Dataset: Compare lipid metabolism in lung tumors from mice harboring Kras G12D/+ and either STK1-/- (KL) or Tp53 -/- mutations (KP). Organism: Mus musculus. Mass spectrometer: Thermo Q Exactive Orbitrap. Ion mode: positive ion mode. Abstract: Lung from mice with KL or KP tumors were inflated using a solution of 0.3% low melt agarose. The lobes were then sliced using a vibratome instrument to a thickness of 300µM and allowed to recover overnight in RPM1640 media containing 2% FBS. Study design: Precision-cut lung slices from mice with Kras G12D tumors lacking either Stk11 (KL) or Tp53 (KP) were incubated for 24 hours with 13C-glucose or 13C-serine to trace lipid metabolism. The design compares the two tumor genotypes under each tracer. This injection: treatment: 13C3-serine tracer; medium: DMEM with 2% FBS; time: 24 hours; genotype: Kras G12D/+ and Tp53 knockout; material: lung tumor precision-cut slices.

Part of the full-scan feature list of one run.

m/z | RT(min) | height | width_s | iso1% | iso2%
650.644 | 16.88 | 1.4e6 | 5 | - | -
786.600 | 16.88 | 1.3e6 | 3 | - | -
922.787 | 16.88 | 9.4e5 | 9 | - | -
787.667 | 16.88 | 9.1e5 | 5 | - | -
522.524 | 16.88 | 9.0e5 | 6 | - | -
762.600 | 16.88 | 8.7e5 | 4 | - | -
810.602 | 16.88 | 8.6e5 | 6 | - | -
865.767 | 16.88 | 6.6e5 | 9 | - | -
958.804 | 16.89 | 6.5e5 | 10 | - | -
956.797 | 16.90 | 3.1e6 | 16 | - | -
956.857 | 16.90 | 2.5e6 | 39 | - | -
959.745 | 16.90 | 1.1e6 | 11 | 54 | -
844.810 | 16.90 | 7.3e5 | 10 | - | -
692.691 | 16.91 | 2.9e6 | 8 | - | -
912.800 | 16.91 | 1.7e6 | 24 | - | -
986.852 | 16.91 | 1.4e6 | 15 | - | -
998.778 | 16.93 | 1.6e6 | 21 | - | -
924.764 | 16.93 | 1.5e6 | 7 | 57 | -
989.698 | 16.94 | 3.8e6 | 19 | 56 | 24
674.680 | 16.94 | 2.2e6 | 7 | 54 | 15
915.683 | 16.94 | 2.2e6 | 21 | - | -
693.695 | 16.94 | 1.8e6 | 8 | 27 | -
1079.936 | 16.94 | 7.6e5 | 18 | - | -
1018.785 | 16.95 | 6.1e6 | 13 | 88 | 33
843.808 | 16.95 | 2.8e6 | 15 | - | -
648.576 | 16.95 | 1.4e6 | 17 | - | -
959.865 | 16.95 | 1.2e6 | 15 | 52 | -
885.731 | 16.95 | 9.0e5 | 17 | - | -
938.782 | 16.95 | 7.3e5 | 9 | 59 | -
518.368 | 16.95 | 7.2e5 | 52 | - | -
1027.843 | 16.95 | 7.0e5 | 16 | - | -
1002.830 | 16.96 | 1.7e6 | 19 | - | -
1012.797 | 16.96 | 6.6e5 | 20 | - | -
1077.929 | 16.96 | 2.2e6 | 19 | - | -
1010.792 | 16.96 | 1.3e6 | 19 | - | -
832.766 | 16.96 | 9.3e5 | 16 | - | -
1403.995 | 16.96 | 8.0e5 | 7 | - | -
1021.794 | 16.96 | 7.2e5 | 12 | - | -
957.857 | 16.97 | 3.2e6 | 34 | - | -
999.782 | 16.98 | 1.6e6 | 8 | 45 | -
647.503 | 16.98 | 1.3e6 | 18 | - | -
940.687 | 17.00 | 1.1e6 | 16 | - | -
761.648 | 17.00 | 9.3e5 | 14 | - | -
1001.826 | 17.01 | 2.3e6 | 44 | - | -
726.697 | 17.01 | 8.1e5 | 16 | - | -
723.669 | 17.01 | 6.5e5 | 15 | - | -
931.824 | 17.02 | 1.2e6 | 24 | - | -
578.523 | 17.02 | 9.0e5 | 3 | - | -
1421.021 | 17.02 | 9.0e5 | 9 | 72 | -
648.506 | 17.02 | 6.4e5 | 10 | - | -
760.644 | 17.03 | 1.5e6 | 12 | - | -
599.503 | 17.03 | 1.3e6 | 19 | - | -
1267.203 | 17.03 | 1.0e6 | 8 | 86 | -
1404.998 | 17.03 | 7.2e5 | 6 | - | -
910.734 | 17.03 | 6.7e5 | 28 | - | -
856.739 | 17.03 | 6.0e6 | 27 | - | -
958.861 | 17.03 | 2.0e6 | 29 | - | -
923.709 | 17.04 | 6.8e6 | 15 | 70 | 28
954.847 | 17.04 | 5.9e6 | 30 | - | -
830.759 | 17.04 | 4.6e6 | 22 | - | -
573.487 | 17.04 | 1.5e6 | 17 | - | -
643.621 | 17.04 | 1.2e6 | 12 | - | -
1078.932 | 17.05 | 1.9e6 | 19 | - | -
722.665 | 17.05 | 1.9e6 | 11 | - | -
891.841 | 17.05 | 1.7e6 | 22 | - | -
725.693 | 17.05 | 1.3e6 | 15 | - | -
858.744 | 17.05 | 1.3e6 | 25 | - | -
535.508 | 17.05 | 7.0e5 | 20 | - | -
913.803 | 17.06 | 7.1e5 | 4 | - | -
935.838 | 17.07 | 6.3e5 | 18 | - | -
647.573 | 17.08 | 2.8e6 | 18 | - | -
954.821 | 17.08 | 2.7e6 | 25 | - | -
575.503 | 17.08 | 2.1e6 | 28 | - | -
578.512 | 17.08 | 1.3e6 | 17 | - | -
892.846 | 17.08 | 9.0e5 | 5 | - | -
960.775 | 17.08 | 6.8e5 | 19 | - | -
917.812 | 17.08 | 6.3e5 | 17 | - | -
736.644 | 17.10 | 4.9e6 | 12 | - | -
883.814 | 17.10 | 2.6e6 | 25 | 72 | -
642.618 | 17.10 | 2.3e6 | 16 | - | -
840.764 | 17.10 | 9.7e5 | 6 | 55 | -
955.850 | 17.10 | 4.5e6 | 33 | - | -
831.762 | 17.10 | 2.7e6 | 21 | - | -
888.831 | 17.10 | 2.1e6 | 25 | - | -
896.718 | 17.10 | 1.7e6 | 20 | - | -
604.528 | 17.10 | 1.5e6 | 15 | 58 | -
939.683 | 17.10 | 1.4e6 | 12 | - | -
738.651 | 17.10 | 1.1e6 | 7 | - | -
576.506 | 17.10 | 9.7e5 | 24 | - | -
1731.534 | 17.10 | 6.9e5 | 11 | - | -
898.725 | 17.11 | 2.6e6 | 20 | - | -
886.824 | 17.11 | 2.4e6 | 25 | - | -
1733.543 | 17.11 | 8.3e5 | 11 | - | -
890.779 | 17.11 | 7.0e5 | 20 | - | -
1740.506 | 17.12 | 8.0e5 | 12 | 78 | 65
1506.042 | 17.13 | 6.4e5 | 13 | - | -
880.743 | 17.14 | 7.3e6 | 23 | - | -
883.754 | 17.14 | 7.3e6 | 23 | 31 | -
580.529 | 17.14 | 1.3e6 | 13 | - | -
955.823 | 17.14 | 9.1e5 | 16 | - | -
932.828 | 17.14 | 8.6e5 | 7 | - | -
1451.992 | 17.14 | 8.5e5 | 9 | 100 | 54
857.760 | 17.14 | 6.9e5 | 8 | - | -
577.519 | 17.15 | 3.3e6 | 20 | - | -
895.714 | 17.15 | 2.5e6 | 13 | - | -
1448.040 | 17.15 | 1.4e6 | 11 | - | -
1734.547 | 17.15 | 1.2e6 | 13 | - | -
1739.503 | 17.15 | 8.5e5 | 9 | - | -
893.849 | 17.15 | 7.0e5 | 18 | - | -
1738.560 | 17.15 | 6.5e5 | 7 | - | -
737.648 | 17.16 | 2.2e6 | 14 | - | -
907.806 | 17.16 | 2.2e6 | 18 | 76 | -
899.728 | 17.16 | 1.0e6 | 12 | - | -
824.712 | 17.16 | 9.0e5 | 12 | 66 | -
689.605 | 17.17 | 4.2e6 | 14 | - | -
887.828 | 17.17 | 3.1e6 | 24 | - | -
885.821 | 17.17 | 3.0e6 | 21 | - | -
881.746 | 17.17 | 2.8e6 | 23 | - | -
889.835 | 17.17 | 2.7e6 | 23 | 58 | -
882.811 | 17.17 | 2.1e6 | 25 | - | -
916.809 | 17.17 | 1.3e6 | 12 | - | -
721.659 | 17.17 | 1.1e6 | 14 | - | -
1735.551 | 17.17 | 1.4e6 | 8 | 66 | -
1431.014 | 17.17 | 1.2e6 | 16 | 51 | -
1523.068 | 17.17 | 8.6e5 | 5 | - | -
815.553 | 17.17 | 6.8e5 | 6 | - | -
1732.539 | 17.18 | 7.1e5 | 15 | - | -
885.759 | 17.18 | 6.4e5 | 20 | - | -
1449.044 | 17.19 | 6.8e5 | 10 | - | -
860.769 | 17.20 | 9.3e5 | 21 | 60 | -
1737.557 | 17.20 | 8.2e5 | 13 | - | -
812.654 | 17.20 | 6.9e5 | 9 | - | -
688.602 | 17.21 | 7.4e6 | 14 | - | -
837.773 | 17.21 | 3.6e6 | 18 | - | -
1447.037 | 17.21 | 1.6e6 | 10 | - | -
1524.071 | 17.21 | 9.4e5 | 8 | - | -
819.726 | 17.22 | 5.2e6 | 15 | 27 | -
954.760 | 17.22 | 1.7e6 | 19 | - | -
798.735 | 17.22 | 1.4e6 | 9 | 21 | -
907.783 | 17.22 | 8.9e5 | 10 | - | -
549.487 | 17.23 | 1.3e6 | 18 | - | -
1430.010 | 17.23 | 1.2e6 | 12 | - | -
890.798 | 17.24 | 1.2e6 | 18 | - | -
919.816 | 17.24 | 1.1e6 | 7 | 71 | -
690.609 | 17.24 | 1.1e6 | 15 | - | -
850.729 | 17.24 | 6.7e5 | 10 | 68 | -
598.576 | 17.24 | 6.4e5 | 10 | 38 | -
886.785 | 17.24 | 2.0e6 | 24 | - | -
836.770 | 17.25 | 6.7e6 | 19 | - | -
723.604 | 17.25 | 1.5e6 | 14 | 55 | -
838.776 | 17.25 | 1.4e6 | 19 | - | -
824.733 | 17.25 | 1.0e6 | 6 | - | -
720.656 | 17.26 | 4.5e6 | 16 | - | -
889.667 | 17.26 | 2.0e6 | 14 | 59 | -
1036.925 | 17.26 | 6.4e5 | 34 | - | -
523.472 | 17.27 | 1.8e6 | 21 | 32 | -
887.788 | 17.27 | 1.4e6 | 21 | - | -
906.781 | 17.28 | 2.8e6 | 25 | - | -
874.699 | 17.29 | 5.4e6 | 14 | - | -
838.750 | 17.29 | 1.4e6 | 8 | 41 | -
909.730 | 17.29 | 1.0e6 | 17 | - | -
889.795 | 17.30 | 2.2e6 | 19 | - | -
898.748 | 17.30 | 1.1e6 | 8 | 66 | -
786.660 | 17.30 | 9.8e5 | 12 | - | -
907.850 | 17.30 | 7.2e5 | 6 | - | -
876.713 | 17.31 | 2.8e6 | 44 | - | -
910.761 | 17.31 | 7.2e5 | 7 | - | -
968.704 | 17.31 | 6.3e5 | 10 | - | -
901.716 | 17.34 | 1.4e6 | 16 | - | -
884.787 | 17.34 | 7.2e5 | 13 | - | -
875.710 | 17.35 | 4.5e6 | 43 | - | -
833.742 | 17.35 | 4.3e6 | 31 | 34 | -
966.702 | 17.35 | 3.8e6 | 17 | 43 | -
623.503 | 17.35 | 1.5e6 | 14 | - | -
892.687 | 17.35 | 6.7e5 | 49 | - | -
900.763 | 17.36 | 8.2e5 | 11 | - | -
866.781 | 17.36 | 6.4e5 | 16 | - | -
910.785 | 17.37 | 2.7e6 | 23 | - | -
939.813 | 17.37 | 1.1e6 | 13 | - | -
955.830 | 17.37 | 1.1e6 | 13 | - | -
916.686 | 17.37 | 8.4e5 | 16 | - | -
986.792 | 17.37 | 2.1e6 | 16 | - | -
980.836 | 17.37 | 1.0e6 | 18 | - | -
722.665 | 17.37 | 9.4e5 | 13 | 46 | -
787.664 | 17.37 | 7.6e5 | 15 | - | -
943.890 | 17.37 | 6.5e5 | 13 | - | -
913.796 | 17.38 | 5.3e6 | 21 | - | -
726.618 | 17.38 | 1.2e6 | 12 | - | -
624.506 | 17.38 | 7.0e5 | 14 | - | -
974.780 | 17.39 | 3.4e6 | 15 | 76 | -
875.657 | 17.39 | 6.6e5 | 52 | - | -
1025.836 | 17.40 | 8.5e5 | 18 | - | -
987.795 | 17.41 | 1.5e6 | 15 | 52 | -
1457.029 | 17.41 | 8.3e5 | 15 | - | -
900.712 | 17.42 | 4.1e6 | 18 | - | -
914.799 | 17.42 | 3.4e6 | 19 | 36 | -
898.767 | 17.42 | 1.8e6 | 10 | - | -
965.698 | 17.43 | 5.3e6 | 19 | - | -
1024.832 | 17.43 | 1.1e6 | 19 | - | -
521.456 | 17.43 | 8.1e5 | 26 | - | -
